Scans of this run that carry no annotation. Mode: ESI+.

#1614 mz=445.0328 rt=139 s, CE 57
241.9981|100

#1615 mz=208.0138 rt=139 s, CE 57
120.9199|3
162.8215|3
167.0903|3
189.1796|2
208.0138|100

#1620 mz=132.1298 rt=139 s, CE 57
86.0969|100

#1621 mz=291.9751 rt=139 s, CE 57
208.0139|100

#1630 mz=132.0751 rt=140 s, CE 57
86.0969|100

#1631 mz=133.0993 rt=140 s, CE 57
86.0968|21
87.1001|100

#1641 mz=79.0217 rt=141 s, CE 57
61.0112|25
62.0190|7
62.9905|4
63.9983|100
79.0217|95

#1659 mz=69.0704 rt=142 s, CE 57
52.8969|24
53.0028|59
69.0704|100

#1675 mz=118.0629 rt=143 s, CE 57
58.0657|100
59.0735|51

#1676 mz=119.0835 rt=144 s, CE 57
58.0657|73
59.0691|100
59.0735|32
60.0769|53

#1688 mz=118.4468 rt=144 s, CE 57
58.0657|100
59.0735|50

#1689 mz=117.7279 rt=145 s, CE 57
58.0657|100
59.0736|58

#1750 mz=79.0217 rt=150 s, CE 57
61.0112|24
62.0190|7
62.9905|3
63.9983|100
79.0217|99

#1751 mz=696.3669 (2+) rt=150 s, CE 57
144.0394|1
159.0507|2
160.0342|1
174.0842|1
185.0662|1
226.0928|4
244.1032|5
270.0839|2
288.0929|7
371.2033|1
381.1883|1
403.2678|12
422.2117|4
425.2507|1
440.2244|3
484.2149|1
528.3185|1
568.3112|2
571.3611|2
593.3414|1
679.3386|1
696.3668|100

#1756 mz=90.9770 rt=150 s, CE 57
53.7491|99
58.5837|86
59.7839|93
65.0393|90
82.4909|100
83.9967|98

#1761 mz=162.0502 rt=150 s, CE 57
60.0814|1
63.0754|1
94.1291|1
105.1333|1
127.0867|1
162.0502|100

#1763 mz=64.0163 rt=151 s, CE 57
57.5569|100

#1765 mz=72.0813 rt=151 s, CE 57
53.0392|5
55.0548|100
56.0501|11
57.0579|45
72.0813|63

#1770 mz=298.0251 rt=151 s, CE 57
162.0503|100

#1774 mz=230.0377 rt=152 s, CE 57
162.0503|100

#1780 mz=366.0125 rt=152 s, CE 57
162.0502|100
230.0373|6
298.0248|12

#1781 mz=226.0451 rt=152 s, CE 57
70.0657|1
90.9769|1
99.8703|1
102.9934|1
110.0716|1
117.9875|1
168.0947|1
209.1271|1
226.0450|100

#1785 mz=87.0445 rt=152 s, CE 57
69.0341|2
70.0373|12
87.0445|100

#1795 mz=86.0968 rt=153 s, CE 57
68.0501|6
69.0340|100
86.0968|4

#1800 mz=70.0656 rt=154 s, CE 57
68.0500|2
70.0656|100

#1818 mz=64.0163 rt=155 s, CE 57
50.4338|93
52.2413|76
53.3812|84
54.7209|83
54.9094|100
55.0352|79
55.3879|85
56.1311|84
56.2682|88
57.2611|75
57.8723|82
60.8791|92
61.8763|80

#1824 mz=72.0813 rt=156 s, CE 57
53.0392|5
55.0548|100
56.0501|10
57.0579|44
72.0813|66

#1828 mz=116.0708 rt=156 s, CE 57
70.0657|100
116.0709|13

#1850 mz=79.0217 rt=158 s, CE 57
61.0113|23
62.0191|7
62.9905|4
63.9983|100
79.0217|96

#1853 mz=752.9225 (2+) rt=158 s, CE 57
115.0868|12
173.1283|5
183.1492|8
198.1237|5
211.1442|6
215.1391|53
226.1187|21
316.1869|7
340.1615|13
453.2455|15
522.2660|5
540.2786|4
625.3659|4
635.3519|17
636.3385|12
638.3506|11
653.3615|39
654.3628|6
834.4719|6
852.4828|100
853.4843|23
1290.7097|10

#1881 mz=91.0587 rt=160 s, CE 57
52.6897|15
53.0245|14
60.5112|15
68.6268|18
85.4919|17
91.0595|100

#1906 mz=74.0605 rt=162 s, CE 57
56.0501|100
57.0341|39
74.0605|74

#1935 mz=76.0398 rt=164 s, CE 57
50.1225|5
57.3454|6
62.0959|6
76.0398|100

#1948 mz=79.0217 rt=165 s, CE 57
61.0112|23
62.0191|7
62.9905|3
63.9983|100
79.0217|97

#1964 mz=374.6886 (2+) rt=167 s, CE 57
56.0501|18
61.0112|14
70.0657|100
72.0814|5
84.0449|20
84.0812|22
86.0969|14
94.0656|6
102.0554|5
104.0534|5
120.0810|9
129.1025|5
147.1128|8
167.0817|26
185.0921|9
215.0860|5
217.1337|7
233.0957|8
243.0791|6
244.1655|25
244.6471|22
488.2863|20

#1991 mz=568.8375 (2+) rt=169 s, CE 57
84.0448|15
84.0812|24
86.0969|13
101.0713|5
115.0869|14
129.1025|12
133.0608|7
198.1234|7
213.0872|10
226.1186|26
230.1136|100
231.1171|3
339.2025|7
468.2455|4
581.3277|4
680.3979|11
808.4906|7
879.5634|6
907.5616|45
908.5657|7

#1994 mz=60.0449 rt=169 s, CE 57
60.0450|100
60.0813|2

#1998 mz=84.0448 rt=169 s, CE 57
56.0501|56
84.0449|100

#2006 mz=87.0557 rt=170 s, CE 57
70.0293|100
87.0557|25

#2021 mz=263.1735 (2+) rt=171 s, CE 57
69.0704|8
70.0657|100
84.0812|19
86.0969|82
98.0605|5
129.1025|8
130.0865|8
147.1128|10
157.1337|58
171.1127|5
185.1286|11
226.1552|4
244.1656|25
341.2186|49
342.2223|4

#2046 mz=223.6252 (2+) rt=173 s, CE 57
56.0500|55
61.0112|45
70.0656|100
74.0605|22
84.0812|62
99.0556|5
104.0531|57
127.0866|4
129.1025|25
130.0687|13
130.0860|13
141.1026|7
147.1128|19
169.0971|6
175.0901|15
199.6235|24
203.0846|3
226.1552|6
244.1655|30
315.2030|17
325.1877|4

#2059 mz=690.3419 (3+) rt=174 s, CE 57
195.1132|15
212.1393|15
226.1186|18
235.1186|21
269.1064|27
323.1715|27
331.1607|23
397.1646|14
428.2139|100
429.2167|18
485.2401|15
673.3431|18
682.3522|23
682.8503|16
747.8702|50
748.3719|43
748.8735|17
821.4054|83
821.9056|96
822.4057|35
869.9340|15
969.4680|18

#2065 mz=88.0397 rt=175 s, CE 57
70.0255|1
70.0292|6
88.0397|100

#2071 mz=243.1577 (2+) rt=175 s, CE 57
56.0500|6
69.0704|13
70.0657|73
83.0608|11
84.0448|16
84.0812|30
86.0968|100
129.1024|9
130.0864|7
131.1179|8
147.1130|9
180.1132|4
181.0972|5
208.1110|3
226.1561|4
243.1589|4
354.2132|11
355.1975|16

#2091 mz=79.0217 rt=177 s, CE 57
61.0112|24
62.0190|7
62.9905|4
63.9983|100
79.0217|95

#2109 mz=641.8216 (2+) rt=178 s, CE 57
93.0451|15
95.0607|10
101.0713|8
110.0715|100
148.0870|8
155.0930|9
166.0612|12
217.1185|34
235.1189|19
252.0794|7
266.1248|10
269.1067|37
314.1710|84
363.1778|6
397.1649|15
485.2412|10
533.7662|13
641.8213|71
759.3350|9
886.4776|8
969.4724|50
970.4755|14

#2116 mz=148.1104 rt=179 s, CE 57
56.0502|6
57.0534|4
84.0813|27
85.0845|100
131.0900|22

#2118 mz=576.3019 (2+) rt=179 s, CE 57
81.0452|5
83.0608|20
84.0449|21
93.0451|13
101.0714|8
110.0716|100
155.0928|17
217.1187|23
235.1190|18
236.6244|5
249.0983|8
266.1248|17
314.1711|73
363.1772|7
419.7197|12
468.2463|10
573.3143|6
576.3016|62
628.2946|8
838.4322|48
839.4316|7
886.4776|7

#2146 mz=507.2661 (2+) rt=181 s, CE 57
81.0452|3
83.0608|17
84.0450|3
84.0812|40
93.0451|12
104.0529|2
110.0715|69
120.0813|3
129.1024|14
130.0864|4
147.1129|5
217.1340|2
226.1546|2
244.1657|11
248.1509|3
266.1615|5
498.2572|2
507.2657|100
748.3696|5
770.3657|5
876.4622|3

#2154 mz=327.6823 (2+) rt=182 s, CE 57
56.0501|15
70.0657|10
83.0608|17
84.0448|7
84.0812|100
86.0968|14
93.0451|10
95.0605|3
110.0716|69
129.1024|12
227.1142|6
274.6455|5
283.1568|5
318.6794|4
319.1687|19
319.6696|4
327.6824|32
397.2178|3
526.2614|5

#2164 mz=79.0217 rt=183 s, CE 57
61.0112|23
62.0190|7
62.9905|4
63.9983|100
79.0217|96

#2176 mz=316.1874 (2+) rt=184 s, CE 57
56.0501|10
70.0657|32
81.0451|3
83.0608|23
84.0812|24
86.0968|4
93.0451|14
110.0716|100
129.1024|12
156.0769|26
183.1490|3
235.1194|4
316.1878|25
339.2398|3
458.2879|6
494.3091|10

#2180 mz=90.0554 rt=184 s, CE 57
72.0813|77
90.0555|100

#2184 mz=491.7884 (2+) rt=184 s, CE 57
69.0702|2
70.0656|7
82.0656|2
83.0609|5
84.0447|2
84.0812|19
85.0528|3
86.0968|10
93.0449|2
95.0607|3
100.0761|26
110.0716|14
114.6073|2
129.1028|2
176.1187|3
197.1284|5
411.7649|2
425.7615|10
426.2634|2
483.2753|7
483.7754|3
491.7881|100

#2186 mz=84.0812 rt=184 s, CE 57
55.0548|3
56.0501|30
67.0548|3
69.0578|1
84.0812|100

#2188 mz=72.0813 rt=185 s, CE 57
53.0392|5
55.0548|100
56.0500|10
57.0579|41
72.0813|67

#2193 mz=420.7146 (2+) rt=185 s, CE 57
70.0656|98
72.0811|50
74.0605|38
83.0610|23
84.0449|12
84.0812|84
86.0968|11
93.0451|9
101.0717|15
110.0716|94
128.1073|19
129.1026|29
149.0240|9
173.1282|100
201.1238|33
420.7107|21
594.3701|10
622.2864|9
640.3039|64
641.3181|11
688.0630|9
749.3702|10

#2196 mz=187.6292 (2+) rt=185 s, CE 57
56.0501|7
60.0564|5
67.0548|5
70.0656|58
72.0814|9
84.0812|100
85.0654|3
112.0873|8
118.0649|5
129.1024|6
130.0865|6
146.0601|8
175.1195|6
182.8971|3
185.8025|3
200.1505|3
211.1174|3
246.1568|10

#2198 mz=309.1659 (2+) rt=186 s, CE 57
55.0546|4
56.0501|8
67.0545|4
70.0657|19
81.0335|4
82.0656|8
84.0813|100
110.0597|4
128.0708|19
129.1019|4
130.0865|13
147.1123|3
225.1235|14
273.1447|24
291.1553|18
309.1649|48

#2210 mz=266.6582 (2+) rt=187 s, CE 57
56.0501|11
70.0657|8
83.0608|4
84.0448|16
84.0812|100
110.0712|5
129.1024|12
130.0862|5
258.1447|23
258.6461|5
266.6583|12
386.2041|4
387.1862|6
404.2132|3

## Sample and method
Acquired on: Thermo Q Exactive HF hybrid Orbitrap
Medium: Brain Heart Infusion
Dose: 20 µM
Material: bacterial growth medium
Run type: medium control
Sample: factor: Mecillinam; chromatography: HILIC; ACQUITY UPLC BEH Amide (150 x 2.1mm,1.7um)
Data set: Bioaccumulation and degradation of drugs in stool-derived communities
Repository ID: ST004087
